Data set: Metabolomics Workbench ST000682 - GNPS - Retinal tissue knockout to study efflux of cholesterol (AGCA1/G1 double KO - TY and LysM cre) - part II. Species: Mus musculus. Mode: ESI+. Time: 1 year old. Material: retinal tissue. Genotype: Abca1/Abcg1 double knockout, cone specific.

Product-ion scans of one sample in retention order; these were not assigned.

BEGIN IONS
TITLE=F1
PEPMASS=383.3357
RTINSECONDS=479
59.0627 3
81.0711 4
119.0792 1
149.1356 4
157.1037 4
159.1161 2
163.1130 2
279.0930 5
279.1778 2
301.1411 43
337.1164 6
337.2148 25
337.2493 2
337.2800 8
383.3329 100
END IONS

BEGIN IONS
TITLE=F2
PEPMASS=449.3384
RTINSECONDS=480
59.0627 65
301.1405 13
337.2146 4
383.3287 25
413.2652 100
449.3359 18
END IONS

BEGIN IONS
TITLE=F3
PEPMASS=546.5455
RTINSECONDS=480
151.0975 10
301.1403 14
363.1787 6
383.3294 22
413.2651 100
449.3405 34
492.4103 5
END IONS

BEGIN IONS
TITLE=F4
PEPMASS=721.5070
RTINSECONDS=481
59.0629 6
495.2657 11
551.3289 10
580.5425 5
607.3916 10
663.4561 37
667.5291 100
678.6509 22
680.4732 4
680.6520 5
703.5986 87
721.5062 64
END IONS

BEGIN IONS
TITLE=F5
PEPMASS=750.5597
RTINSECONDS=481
88.1133 11
495.2622 3
551.3265 7
580.5377 11
607.3961 9
663.4552 26
667.5276 65
668.5350 16
668.5668 3
678.6484 16
680.4738 3
680.6498 4
703.5982 63
721.5059 68
721.5801 6
721.7068 4
750.5587 100
END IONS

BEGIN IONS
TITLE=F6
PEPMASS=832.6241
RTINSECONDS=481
385.2802 8
392.2892 4
495.2690 4
551.3307 4
580.5378 8
607.3865 5
663.4551 16
667.5281 44
668.5316 29
678.6530 7
703.6013 36
721.5081 39
750.5593 100
776.5615 23
832.6284 70
END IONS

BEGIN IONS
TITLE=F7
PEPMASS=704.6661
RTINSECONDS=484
59.0625 19
239.0963 3
355.0728 6
359.0288 11
429.0866 16
628.6063 3
668.5663 60
683.5006 24
684.2044 51
684.5092 16
704.6670 100
END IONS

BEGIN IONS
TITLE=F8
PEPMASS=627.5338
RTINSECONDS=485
256.2598 4
262.2539 54
280.2639 8
283.2671 3
300.1990 4
301.1415 97
328.2937 3
540.4554 4
540.5394 68
579.3022 8
579.5354 28
584.5784 6
602.5167 4
602.5872 100
627.5368 35
END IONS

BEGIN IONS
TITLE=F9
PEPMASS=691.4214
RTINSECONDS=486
250.2554 5
262.2527 47
264.2671 6
280.2676 6
301.1407 55
413.2677 100
540.5349 25
579.5395 15
584.5834 4
602.5861 37
610.5870 9
627.5366 30
627.6146 7
628.5421 11
628.6022 94
691.4153 24
END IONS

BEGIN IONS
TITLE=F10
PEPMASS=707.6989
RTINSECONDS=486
88.1134 5
262.2520 15
264.2681 4
301.1403 46
413.2665 100
540.5359 16
579.2914 4
579.5294 8
602.5906 24
610.5959 5
627.5422 10
627.5963 5
628.6046 56
691.4141 22
691.5213 20
707.6893 15
END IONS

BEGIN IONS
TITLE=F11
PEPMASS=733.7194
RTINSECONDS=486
88.1118 15
184.0719 15
262.2520 10
301.1399 23
313.2742 23
314.2746 6
341.3059 27
392.2936 9
413.2668 100
420.3326 14
540.5354 11
579.5408 10
591.5618 11
602.5901 24
610.5749 6
627.5304 11
627.5801 6
628.6050 69
646.6243 6
691.4249 31
691.5267 33
691.5927 11
707.4672 7
707.5857 6
707.6357 12
707.6868 29
707.7296 13
733.7180 45
END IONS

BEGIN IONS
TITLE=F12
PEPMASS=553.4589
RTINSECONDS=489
59.0601 7
88.1108 4
149.0200 4
149.0604 10
205.1282 2
252.2701 4
265.2616 6
324.2160 4
363.2020 4
391.2699 7
419.2529 11
475.3047 31
475.4309 12
492.3956 10
492.4347 18
492.4906 10
492.5132 2
492.5338 7
535.5180 3
535.5380 18
553.4526 100
END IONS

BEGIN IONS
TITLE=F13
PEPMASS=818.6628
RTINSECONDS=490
184.0732 34
553.4573 6
619.6036 15
622.6143 14
640.6221 29
760.5927 100
818.6719 60
END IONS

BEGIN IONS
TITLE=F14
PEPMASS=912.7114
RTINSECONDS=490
197.0810 4
619.6009 4
640.6238 5
652.5396 12
654.6164 12
760.5929 25
778.6111 23
818.6705 29
837.5505 12
837.6838 100
912.7119 12
END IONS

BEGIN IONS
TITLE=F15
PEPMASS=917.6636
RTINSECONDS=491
197.0791 5
640.6171 4
652.5413 11
654.6180 9
760.5862 21
778.6072 19
818.6633 24
837.5438 10
837.6782 100
895.6818 8
912.6681 4
912.7132 22
917.6644 94
END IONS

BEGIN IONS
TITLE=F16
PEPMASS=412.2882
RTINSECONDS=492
59.0509 15
132.1408 13
133.1412 5
175.1367 4
219.0621 3
279.0957 13
366.2050 4
366.2679 100
366.3575 13
395.2693 11
412.2894 12
END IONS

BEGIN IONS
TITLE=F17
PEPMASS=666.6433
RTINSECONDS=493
59.0623 5
250.2499 6
264.2651 6
295.2352 4
309.3307 4
310.3118 5
342.3146 3
365.2861 4
366.2687 14
395.2624 5
413.2665 100
473.2547 4
473.2732 7
473.3554 4
590.5884 14
591.5325 5
591.5724 5
593.6006 11
608.4011 4
608.5585 6
608.5917 6
626.4464 8
626.5858 5
626.6155 6
631.5575 10
631.6253 4
648.6234 7
649.5677 8
END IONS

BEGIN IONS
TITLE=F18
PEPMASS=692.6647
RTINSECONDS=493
59.0640 5
301.1443 9
302.1442 10
310.3131 5
341.3102 9
342.3077 11
343.3108 12
365.2955 10
366.2664 6
413.2679 100
414.2704 17
473.2606 6
577.5115 11
577.5427 7
590.5883 16
591.5504 6
593.5789 13
626.5279 8
626.6213 9
631.5427 7
631.5640 9
648.6013 8
649.5834 8
666.5612 7
666.6065 19
666.6368 13
666.6591 10
692.6562 11
END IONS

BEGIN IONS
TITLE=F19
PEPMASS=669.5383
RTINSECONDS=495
59.0641 7
289.2528 26
341.3055 100
355.2851 25
363.2938 63
380.2787 10
383.3106 25
411.3500 18
439.3756 10
467.4184 17
495.2609 11
495.4475 8
496.2680 21
552.3169 13
552.3502 7
555.5101 9
608.4024 26
628.4175 10
628.5508 44
629.5511 85
647.5331 15
647.5680 53
664.4426 21
664.4672 15
664.4932 7
664.5795 92
664.6121 29
669.5476 84
END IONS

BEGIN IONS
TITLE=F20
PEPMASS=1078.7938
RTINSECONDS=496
885.6748 27
1009.6708 32
1020.7426 19
1068.7419 100
1069.7482 3
1078.7894 8
END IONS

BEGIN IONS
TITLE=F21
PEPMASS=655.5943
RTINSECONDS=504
311.2376 6
619.5280 100
637.6329 9
END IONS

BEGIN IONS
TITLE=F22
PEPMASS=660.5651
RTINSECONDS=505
252.2689 6
264.2690 65
282.2803 11
600.6096 4
612.6113 14
630.6193 100
648.6323 17
660.5685 15
END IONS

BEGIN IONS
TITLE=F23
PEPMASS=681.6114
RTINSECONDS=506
59.0629 36
264.2691 9
439.2026 5
495.2682 22
496.2683 8
551.3304 24
552.3223 8
600.6003 4
604.6041 15
607.3918 37
608.3932 20
612.6095 7
622.6169 6
630.6216 59
648.6321 10
660.5726 31
662.6473 4
663.4550 100
664.4589 73
END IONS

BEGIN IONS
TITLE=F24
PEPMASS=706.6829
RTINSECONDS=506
59.0632 13
264.2690 1
495.2659 1
496.2651 1
551.3280 1
552.3353 2
604.6132 1
605.6036 1
607.4025 2
608.3971 3
630.6191 6
648.6351 1
660.5669 2
663.4538 5
664.4581 9
680.4828 1
680.6643 17
681.4867 1
681.6664 24
706.6826 100
END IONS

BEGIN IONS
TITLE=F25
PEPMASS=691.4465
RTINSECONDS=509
301.1400 15
413.2667 44
644.5969 5
651.5370 6
670.6130 84
671.5335 6
671.6138 100
END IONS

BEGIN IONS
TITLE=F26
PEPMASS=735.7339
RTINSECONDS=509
88.1121 4
184.0724 10
301.1407 21
413.2664 68
644.6059 5
651.5366 4
670.6121 76
671.6152 100
691.4213 16
691.5277 4
691.5895 7
735.7252 11
END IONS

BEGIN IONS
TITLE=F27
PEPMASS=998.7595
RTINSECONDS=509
184.0737 25
185.0762 2
301.1424 9
413.2663 39
630.6214 2
644.6060 3
651.5448 3
653.5509 2
670.6097 56
671.4830 2
671.5682 17
671.6157 56
691.4152 6
691.4391 2
691.5301 2
691.5875 6
735.5698 43
735.6802 3
735.7277 14
998.7598 100
END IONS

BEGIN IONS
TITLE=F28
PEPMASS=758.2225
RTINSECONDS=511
149.0443 1
167.0550 1
221.0832 1
225.0423 1
239.0942 2
281.0502 3
285.0094 1
295.1023 1
299.0616 13
341.0180 1
344.9763 1
355.0696 5
359.0283 6
415.0354 5
429.0881 8
503.1069 12
741.1941 1
755.8070 1
758.2208 100
END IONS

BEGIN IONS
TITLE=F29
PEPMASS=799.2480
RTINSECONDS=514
59.0632 17
149.0224 5
251.0465 1
307.1085 2
363.1737 5
391.2838 7
392.2859 5
419.2358 4
475.3032 8
492.1736 1
492.2539 2
492.3170 6
492.4063 38
492.4545 2
492.4859 1
492.5213 3
636.5793 1
658.5584 1
756.5126 1
782.5656 2
799.2490 100
END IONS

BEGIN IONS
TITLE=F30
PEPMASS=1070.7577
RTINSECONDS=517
184.0730 1
865.7069 1
887.6912 10
1011.6845 17
1048.7778 10
1067.3419 2
1070.7565 100
END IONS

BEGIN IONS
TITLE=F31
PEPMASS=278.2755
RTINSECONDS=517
98.9761 28
116.9847 9
149.0275 20
157.9983 7
158.0109 49
176.0227 100
194.0329 34
236.0457 8
END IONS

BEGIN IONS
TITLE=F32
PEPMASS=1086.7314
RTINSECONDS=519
184.0720 1
599.4974 1
650.6469 5
668.6530 10
690.6290 16
723.5002 2
782.5682 20
782.6841 1
782.7358 1
903.6628 1
1027.6538 10
1074.7910 2
1075.7858 2
1076.8060 1
1086.7302 100
END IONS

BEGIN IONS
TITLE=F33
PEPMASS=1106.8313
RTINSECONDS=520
184.0729 4
1027.6464 4
1048.7715 100
1086.7302 27
1106.8257 35
END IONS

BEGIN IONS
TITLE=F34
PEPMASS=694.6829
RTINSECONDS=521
383.3130 5
439.3759 7
495.4406 4
579.5328 74
618.6172 6
645.4431 100
656.5773 11
END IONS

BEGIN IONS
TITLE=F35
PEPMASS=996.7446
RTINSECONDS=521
439.3768 1
579.5350 13
582.5414 1
645.4392 11
656.5766 1
694.5382 3
694.6795 1
697.4950 1
697.5980 4
791.6929 1
813.6736 5
937.6684 7
993.5743 1
996.7406 100
END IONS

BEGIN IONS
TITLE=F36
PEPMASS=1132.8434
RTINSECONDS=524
184.0712 3
1053.6697 3
1074.7910 100
1112.7454 31
1132.8468 29
END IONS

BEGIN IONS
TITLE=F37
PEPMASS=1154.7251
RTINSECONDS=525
1074.7914 100
1096.7689 9
1112.7488 10
1132.8500 36
1154.7386 46
END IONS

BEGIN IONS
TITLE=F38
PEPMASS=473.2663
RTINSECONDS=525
59.0633 58
88.1155 2
195.0575 3
413.2702 7
473.2651 100
END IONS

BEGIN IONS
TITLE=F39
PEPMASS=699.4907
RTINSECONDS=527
419.2382 2
473.2661 3
475.3001 3
478.3886 46
492.2911 2
492.4064 21
579.5336 18
601.5137 20
699.4899 100
END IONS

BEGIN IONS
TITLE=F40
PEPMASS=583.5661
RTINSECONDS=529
149.0225 7
301.1408 100
313.2743 3
391.2833 10
565.5486 4
579.2933 11
579.5363 15
583.5725 3
END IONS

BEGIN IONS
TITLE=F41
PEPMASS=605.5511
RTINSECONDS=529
279.1131 5
301.1392 100
313.2730 15
335.1847 4
391.2845 9
565.5527 15
579.2868 14
579.5362 20
583.5523 9
605.5490 61
END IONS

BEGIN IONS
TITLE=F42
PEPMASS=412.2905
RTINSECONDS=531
59.0508 3
87.0459 5
149.0225 100
150.0256 40
151.0276 22
167.0318 6
169.0382 7
209.0837 3
280.1594 6
371.1596 5
371.2118 8
371.2523 4
393.1204 4
393.2064 5
393.2920 23
395.2520 3
395.2745 4
412.2883 16
END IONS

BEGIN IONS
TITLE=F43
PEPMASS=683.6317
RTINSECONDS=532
264.2693 5
265.2699 5
341.3048 9
607.5612 100
634.6414 27
642.6071 6
652.5842 9
652.6402 4
652.6702 4
664.6595 16
665.6787 4
END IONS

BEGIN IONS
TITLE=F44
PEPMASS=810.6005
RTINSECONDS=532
184.0721 8
264.2672 4
341.3043 3
605.5444 3
607.5661 100
616.6398 3
634.6118 4
634.6434 20
642.6022 10
646.6520 4
647.6472 3
652.5922 8
664.6619 13
665.6693 12
682.6047 5
682.6720 43
683.5344 4
683.6719 40
810.5920 70
END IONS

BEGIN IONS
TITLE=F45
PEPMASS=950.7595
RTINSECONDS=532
184.0731 16
301.1417 2
341.3044 3
607.5659 45
627.5407 3
634.6411 13
642.6031 2
652.5883 2
652.6625 2
664.6562 9
665.6606 5
672.6232 32
682.6097 2
682.6774 18
683.5159 2
683.6725 21
751.5247 2
810.4830 8
810.6037 61
810.7559 3
950.7606 100
END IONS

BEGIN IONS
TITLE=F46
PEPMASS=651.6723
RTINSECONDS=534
252.2678 3
264.2674 45
265.2700 12
282.2783 6
614.6244 8
615.6248 6
632.6332 100
633.6359 59
END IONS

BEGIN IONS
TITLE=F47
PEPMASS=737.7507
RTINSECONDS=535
88.1133 3
632.6273 5
633.6368 3
672.6210 100
702.5753 4
708.4194 6
708.6135 9
708.6963 53
720.5853 4
737.7438 16
END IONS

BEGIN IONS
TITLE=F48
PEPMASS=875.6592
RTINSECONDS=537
59.0623 3
184.0739 2
301.1417 23
383.1415 1
383.3315 37
788.4684 2
788.6160 9
875.6479 100
END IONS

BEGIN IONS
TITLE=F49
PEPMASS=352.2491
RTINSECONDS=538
74.0975 66
149.0226 100
289.2064 4
324.2156 3
324.3275 13
END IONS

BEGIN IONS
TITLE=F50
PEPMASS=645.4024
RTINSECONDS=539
59.0605 4
149.0238 18
205.1008 4
217.1126 5
219.0550 4
251.0409 3
279.0957 4
279.1591 7
301.1374 7
324.3217 4
338.9669 12
352.2564 8
352.3476 8
352.3705 14
363.3069 12
366.1998 14
366.2614 100
366.3675 9
380.2061 8
380.2346 3
380.2763 100
380.3459 10
627.6346 12
628.5911 4
END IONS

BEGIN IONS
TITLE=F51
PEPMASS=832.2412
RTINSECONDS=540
239.0944 4
299.0624 7
355.0701 25
359.0302 3
415.0370 3
429.0901 4
503.1057 3
577.1259 2
647.4589 51
709.3810 10
750.5573 23
750.6813 2
832.2422 100
END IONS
